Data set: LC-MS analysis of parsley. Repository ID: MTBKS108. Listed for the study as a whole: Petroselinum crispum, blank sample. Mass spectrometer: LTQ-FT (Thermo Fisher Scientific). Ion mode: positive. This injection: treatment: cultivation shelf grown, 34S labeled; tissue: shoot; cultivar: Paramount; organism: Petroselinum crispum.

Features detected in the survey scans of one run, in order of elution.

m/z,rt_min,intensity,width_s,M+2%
1348.916,73.21,4.6e4,32,-
564.720,73.21,4.4e4,26,-
516.231,73.21,4.4e4,27,-
841.125,73.21,4.2e4,26,-
532.123,73.21,3.9e4,13,-
562.512,73.21,3.9e4,27,-
552.926,73.21,3.8e4,9,-
750.205,73.23,1.3e5,28,-
1120.611,73.23,1.1e5,27,-
789.861,73.23,9.8e4,6,-
748.643,73.23,9.6e4,25,-
1122.359,73.23,7.9e4,26,-
1125.872,73.23,7.3e4,25,-
1105.782,73.23,6.6e4,14,-
614.351,73.23,6.5e4,7,-
613.692,73.23,6.4e4,32,-
552.917,73.23,6.2e4,21,-
691.145,73.23,5.9e4,10,-
480.492,73.23,5.6e4,26,-
483.722,73.23,5.6e4,30,-
450.506,73.23,5.2e4,26,-
751.772,73.23,5.1e4,28,-
615.793,73.23,4.2e4,27,-
255.092,73.25,8.8e4,10,-
552.884,73.28,1.4e5,6,-
394.918,73.28,6.4e4,10,-
368.592,73.28,4.6e4,8,-
921.449,73.28,4.5e4,10,-
425.295,73.28,4.2e4,14,-
614.295,73.30,7.7e4,7,-
502.617,73.30,6.8e4,22,-
394.920,73.30,4.1e4,12,-
614.354,73.35,4.5e4,7,-
394.932,73.35,3.9e4,8,-
552.892,73.46,5.1e4,24,-
691.110,73.46,5.0e4,24,-
691.092,73.50,4.2e4,7,-
476.277,73.60,1.1e5,16,-
254.089,73.62,8.9e4,23,-
750.198,75.08,1.0e5,11,-
287.086,75.08,9.2e4,11,-
607.154,75.10,6.5e4,16,-
492.611,75.10,3.8e4,17,-
552.860,75.10,3.6e4,13,-
641.261,75.13,1.3e5,15,-
203.033,75.13,9.9e4,10,-
469.620,75.13,7.4e4,13,-
318.105,75.13,4.7e4,8,-
328.117,75.16,1.1e5,14,-
750.697,75.16,1.1e5,11,-
615.140,75.16,7.3e4,15,-
289.096,75.16,6.1e4,13,-
502.630,75.19,8.5e4,14,-
601.637,75.19,8.3e4,11,-
368.599,75.19,5.2e4,13,-
425.305,75.19,5.1e4,19,-
603.185,75.21,4.6e4,14,-
394.929,75.21,4.4e4,29,-
595.156,75.21,4.2e4,8,-
840.144,75.21,3.8e4,30,-
599.376,75.21,3.7e4,17,-
244.060,75.24,1.2e5,10,-
789.854,75.24,1.0e5,9,-
563.834,75.24,7.9e4,27,-
470.122,75.24,6.7e4,22,-
460.753,75.24,6.0e4,9,-
287.083,75.24,5.4e4,14,-
614.350,75.24,4.8e4,13,-
562.512,75.24,4.3e4,29,-
611.605,75.24,4.2e4,27,-
584.160,75.26,1.1e5,19,-
613.691,75.26,8.3e4,29,-
612.662,75.26,8.3e4,25,-
519.587,75.26,6.1e4,29,-
1348.917,75.26,5.5e4,25,-
564.719,75.26,5.5e4,27,-
600.120,75.26,5.2e4,20,-
841.126,75.26,5.0e4,27,-
552.897,75.29,1.3e5,17,-
789.833,75.29,1.0e5,14,-
677.021,75.29,1.0e5,29,-
502.637,75.29,8.3e4,18,-
611.131,75.29,7.3e4,17,-
621.736,75.29,6.8e4,11,-
483.721,75.29,6.7e4,25,-
743.171,75.29,6.2e4,9,-
595.157,75.29,6.1e4,8,-
480.492,75.29,6.0e4,24,-
590.202,75.29,6.0e4,14,-
394.925,75.29,5.3e4,13,-
479.852,75.29,5.2e4,24,-
615.791,75.29,5.2e4,27,-
751.771,75.29,5.0e4,29,-
425.309,75.29,4.6e4,6,-
520.338,75.29,4.4e4,30,-
1162.370,75.29,4.4e4,16,-
327.591,75.29,3.9e4,9,-
555.165,75.29,3.8e4,14,-
368.602,75.29,3.8e4,9,-
959.679,75.32,1.4e5,22,-
